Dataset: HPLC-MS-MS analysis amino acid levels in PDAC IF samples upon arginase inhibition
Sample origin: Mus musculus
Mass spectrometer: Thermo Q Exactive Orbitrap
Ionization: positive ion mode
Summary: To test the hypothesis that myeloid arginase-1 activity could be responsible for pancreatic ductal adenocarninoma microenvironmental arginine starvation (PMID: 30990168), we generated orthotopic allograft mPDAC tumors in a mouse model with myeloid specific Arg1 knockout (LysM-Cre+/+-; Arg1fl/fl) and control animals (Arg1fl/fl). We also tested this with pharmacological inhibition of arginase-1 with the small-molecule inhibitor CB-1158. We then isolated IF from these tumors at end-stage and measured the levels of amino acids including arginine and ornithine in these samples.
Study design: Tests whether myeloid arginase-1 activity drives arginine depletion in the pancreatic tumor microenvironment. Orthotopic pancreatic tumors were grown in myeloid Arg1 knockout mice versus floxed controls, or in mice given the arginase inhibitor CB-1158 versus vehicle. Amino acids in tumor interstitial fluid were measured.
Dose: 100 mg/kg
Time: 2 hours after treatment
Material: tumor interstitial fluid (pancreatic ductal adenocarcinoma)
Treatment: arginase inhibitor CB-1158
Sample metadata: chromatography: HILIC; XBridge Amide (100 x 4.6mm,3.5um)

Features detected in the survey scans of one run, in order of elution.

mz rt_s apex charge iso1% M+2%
291.9744 537 4.7e6 1 5 14
184.0731 537 3.9e6 1 8 5
112.8955 537 1.9e6 - - -
348.0695 537 1.8e6 1 12 -
106.0498 537 1.7e6 - - -
110.0569 537 1.7e6 - - -
151.9509 537 1.1e6 - - -
200.0680 537 1.0e6 - - -
198.0888 539 7.6e6 1 9 6
133.0607 539 5.9e6 1 4 -
214.9667 539 1.2e6 - - -
62.0602 539 9.8e5 - - -
181.1194 540 5.3e7 1 1 -
219.0753 540 3.6e7 1 1 6
138.9381 540 2.1e7 - - -
164.0930 540 1.2e7 1 1 1
176.1028 540 4.0e6 1 6 -
214.0585 540 2.6e6 1 7 -
247.9121 540 1.7e6 - - -
180.1161 540 1.6e6 - - -
257.0312 542 1.7e7 1 1 13
79.9896 542 1.6e7 1 2 -
181.9613 542 4.2e6 1 4 15
185.9685 542 3.6e6 - - -
208.9723 542 2.7e6 1 5 14
218.0720 542 1.1e6 - - -
355.0078 543 3.4e6 - - -
94.9295 543 3.0e6 - - -
120.1033 543 1.5e6 - - -
452.9847 543 1.4e6 - - -
136.9344 543 1.4e6 - - -
252.0144 543 1.4e6 1 5 11
240.9993 543 1.3e6 - - -
231.9882 543 1.0e6 - - -
112.8956 545 3.5e6 - - -
114.8926 545 1.1e6 - - -
136.9400 547 2.1e8 1 2 15
234.9168 547 1.0e8 1 4 22
332.8935 547 5.1e7 1 6 28
430.8703 547 1.2e7 1 8 34
176.8751 547 6.3e6 - - -
166.9505 547 3.7e6 1 3 13
122.9244 547 2.3e6 - - -
81.9877 547 1.9e6 - - -
318.8779 547 1.9e6 1 6 25
336.8893 547 1.6e6 - - -
238.9130 547 1.4e6 - - -
220.9012 547 1.4e6 - - -
290.8832 547 1.3e6 - - -
479.0554 547 1.3e6 1 17 14
248.9324 547 1.3e6 - - -
140.9361 547 1.2e6 - - -
178.8732 547 1.2e6 - - -
308.8491 547 9.5e5 - - -
79.9896 549 2.1e7 - - -
241.0571 549 1.6e6 - - -
414.8964 550 1.4e7 1 7 27
104.9922 550 7.1e6 - - -
203.1013 550 1.6e6 - - -
302.9040 550 1.3e6 - - -
274.9092 550 1.2e6 - - -
218.9429 552 8.7e7 1 4 15
316.9195 552 4.6e7 1 6 22
398.9223 552 2.0e7 1 8 20
496.8994 552 5.4e6 1 7 9
160.9011 552 2.8e6 - - -
300.9457 553 5.9e7 1 6 14
105.0421 553 1.5e7 - - -
480.9253 553 9.7e6 1 11 19
286.9301 553 1.5e6 - - -
150.9766 553 1.4e6 - - -
258.9354 553 1.3e6 - - -
324.9068 553 9.5e5 - - -
120.9661 555 5.3e7 1 2 7
64.0158 555 3.1e7 - - -
382.9484 555 2.8e7 1 8 12
464.9514 555 1.5e7 1 10 13
144.9272 555 1.9e6 - - -
161.9925 555 1.6e6 - - -
202.9689 557 8.4e7 1 4 7
64.0159 557 5.3e7 - - -
284.9718 559 1.1e8 1 6 7
366.9745 559 4.7e7 1 8 6
270.9563 559 2.6e6 1 10 7
104.9874 559 9.9e5 - - -
448.9775 560 2.7e7 1 11 7
187.0034 560 1.1e6 - - -
352.9590 560 9.7e5 1 10 -
64.0159 562 6.4e7 - - -
64.0159 566 7.2e7 - - -
135.0026 566 3.2e6 - - -
147.0220 566 2.0e6 - - -
90.9765 566 1.5e6 - - -
351.0007 567 1.2e8 - - -
433.0037 567 7.5e7 1 10 2
228.0215 567 3.6e6 - - -
271.0022 567 3.2e6 - - -
172.9795 567 2.3e6 - - -
418.9881 567 1.7e6 - - -
326.9564 567 1.2e6 - - -
186.9837 567 1.1e6 - - -
79.9896 569 5.4e6 - - -
105.9954 569 4.7e6 - - -
105.0421 570 3.6e7 - - -
254.9825 570 6.2e6 1 7 -
165.0132 570 2.9e6 - - -
336.9850 570 2.1e6 1 10 -
186.9950 572 3.1e8 1 4 -
268.9980 572 3.0e8 1 7 -
352.0041 572 1.0e7 - - -
299.0084 572 1.2e6 - - -
64.0159 574 7.7e7 - - -
104.9922 576 2.2e8 1 2 -
146.0186 576 4.8e7 - - -
105.0421 576 3.4e7 1 5 -
353.0051 576 2.0e6 - - -
64.0159 577 7.1e7 - - -
83.0602 581 4.6e6 - - -
244.9537 581 2.4e6 - - -
65.0192 584 1.7e6 - - -
104.9922 587 2.1e8 - - -
64.0159 589 7.1e7 - - -
188.9991 589 2.3e6 - - -
104.9967 590 1.4e6 - - -
408.9591 590 1.1e6 - - -
82.0262 590 1.0e6 - - -
105.0421 591 3.3e7 - - -
83.0603 591 4.6e6 - - -
187.0038 591 1.9e6 - - -
269.0131 591 1.6e6 - - -
187.0019 591 1.6e6 - - -
64.0159 597 6.1e7 - - -
186.9918 597 5.1e6 - - -
104.9922 603 1.9e8 1 2 -
292.9591 604 8.6e6 1 5 2
374.9618 604 4.5e6 1 8 2
83.0602 604 4.0e6 - - -
456.9649 604 1.7e6 1 12 -
226.9875 607 1.0e7 1 4 -
270.9772 607 1.3e6 - - -
64.0159 610 4.6e7 - - -
128.9533 611 1.5e7 - - -
83.0603 611 4.6e6 - - -
308.9328 611 1.3e6 1 8 8
106.9714 611 1.0e6 - - -
79.9896 613 2.4e6 - - -
62.9819 613 1.8e6 - - -
164.9298 613 1.7e6 - - -
242.9614 613 1.6e6 1 5 -
250.9488 613 9.8e5 - - -
114.0661 614 2.9e6 - - -
207.9718 614 1.8e6 1 3 -
80.9478 614 1.2e6 - - -
164.0080 616 3.6e6 - - -
185.9900 616 3.2e6 - - -
144.9273 616 3.1e6 - - -
142.9479 616 1.7e6 - - -
112.0868 619 9.3e6 1 5 -
222.0046 621 1.0e6 1 7 -
78.9556 621 9.4e5 - - -
104.1069 624 3.6e6 1 5 -
114.0661 626 3.1e6 - - -
116.0705 626 1.9e6 - - -
74.0600 626 1.8e6 - - -
83.0603 629 4.0e6 - - -
142.0262 633 1.1e7 1 2 -
129.1021 633 1.6e6 1 5 -
90.0549 635 2.1e6 - - -
118.0861 635 2.0e6 - - -
90.0549 647 2.2e6 - - -
114.0661 648 3.1e6 - - -
118.0861 648 2.0e6 - - -
186.9950 650 4.3e6 1 4 -
206.0550 650 4.0e6 1 5 1
268.9980 650 2.1e6 - - -
81.0447 650 1.2e6 - - -
284.9717 650 1.0e6 - - -
118.0861 658 2.0e6 - - -
90.0549 659 2.1e6 - - -
104.1069 662 1.4e6 - - -
181.0282 671 4.1e6 - - -
184.0730 679 2.5e7 1 5 -
222.0289 679 2.0e6 1 5 7
90.0549 682 2.0e6 - - -
118.0861 702 1.8e6 - - -
122.0969 703 1.1e7 - - -
203.1500 705 6.5e6 1 8 -
81.0446 706 1.1e6 - - -
75.0755 708 3.6e6 - - -
121.0810 711 2.0e6 - - -
118.0861 711 1.9e6 - - -
83.0603 712 4.8e6 - - -
115.0865 712 1.3e6 - - -
140.1025 714 1.5e6 - - -
74.0600 714 1.5e6 - - -
279.2082 714 1.2e6 - - -
118.0861 715 2.0e6 - - -
140.1077 717 2.1e8 1 0 -
122.0844 717 7.0e7 1 0 -
122.0968 717 2.5e7 - - -
